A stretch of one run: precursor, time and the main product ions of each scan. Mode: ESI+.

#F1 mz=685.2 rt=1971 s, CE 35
#	m/z	Rel. Int.
1	461.1	190
2	479.0	52
3	527.2	71
4	529.1	63
5	547.0	107
6	565.0	96
7	571.1	65
8	613.1	115
9	631.1	219
10	649.1	1000
11	667.0	749

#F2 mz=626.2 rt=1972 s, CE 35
#	m/z	Rel. Int.
1	317.1	813
2	318.1	1000
3	395.3	36
4	413.3	108
5	414.3	35
6	462.1	43
7	463.8	36
8	479.2	122
9	480.1	220
10	607.3	222
11	608.3	136

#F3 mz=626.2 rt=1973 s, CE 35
#	m/z	Rel. Int.
1	317.1	1000
2	318.1	991
3	413.2	58
4	462.1	32
5	479.0	132
6	480.1	225
7	607.3	140
8	608.3	70

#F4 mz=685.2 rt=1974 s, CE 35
#	m/z	Rel. Int.
1	461.1	152
2	479.0	49
3	509.3	43
4	523.3	94
5	527.1	70
6	529.1	58
7	547.0	114
8	565.0	77
9	571.2	83
10	601.1	49
11	613.2	89
12	631.1	222
13	649.2	1000
14	667.0	677

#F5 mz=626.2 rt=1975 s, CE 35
#	m/z	Rel. Int.
1	317.1	820
2	318.1	1000
3	395.3	46
4	413.2	124
5	414.2	44
6	462.1	39
7	464.0	36
8	479.0	120
9	480.1	261
10	581.2	60
11	593.2	32
12	607.3	242
13	608.3	133

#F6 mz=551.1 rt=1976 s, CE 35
#	m/z	Rel. Int.
1	303.1	1000
2	533.2	39

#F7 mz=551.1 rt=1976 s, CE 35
#	m/z	Rel. Int.
1	303.1	1000
2	345.1	31
3	533.1	36

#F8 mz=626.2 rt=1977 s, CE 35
#	m/z	Rel. Int.
1	317.1	187
2	318.2	262
3	381.3	73
4	382.3	31
5	395.3	165
6	396.4	53
7	413.2	427
8	414.3	126
9	415.3	61
10	448.3	31
11	450.2	36
12	480.1	66
13	581.3	92
14	582.3	135
15	593.3	114
16	594.3	51
17	607.3	1000
18	608.3	489
19	609.3	51

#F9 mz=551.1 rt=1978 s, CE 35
#	m/z	Rel. Int.
1	303.1	1000
2	345.1	31
3	533.1	45

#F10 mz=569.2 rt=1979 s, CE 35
#	m/z	Rel. Int.
1	431.2	95
2	449.1	94
3	455.1	43
4	461.1	64
5	485.1	99
6	497.0	87
7	514.7	35
8	515.3	107
9	533.1	968
10	551.1	1000

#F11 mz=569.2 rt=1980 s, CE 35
#	m/z	Rel. Int.
1	431.1	106
2	449.1	83
3	455.0	40
4	461.1	55
5	485.1	97
6	497.2	69
7	515.1	140
8	533.2	1000
9	551.0	860

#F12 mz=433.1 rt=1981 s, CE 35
#	m/z	Rel. Int.
1	271.1	1000

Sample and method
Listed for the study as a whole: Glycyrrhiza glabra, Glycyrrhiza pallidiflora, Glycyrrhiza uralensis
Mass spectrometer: LTQ-FT (Thermo Fisher Scientific)
Run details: isolate: KDRI2022_SE34_GG0001; organism: Glycyrrhiza glabra; tissue: leaf
Project: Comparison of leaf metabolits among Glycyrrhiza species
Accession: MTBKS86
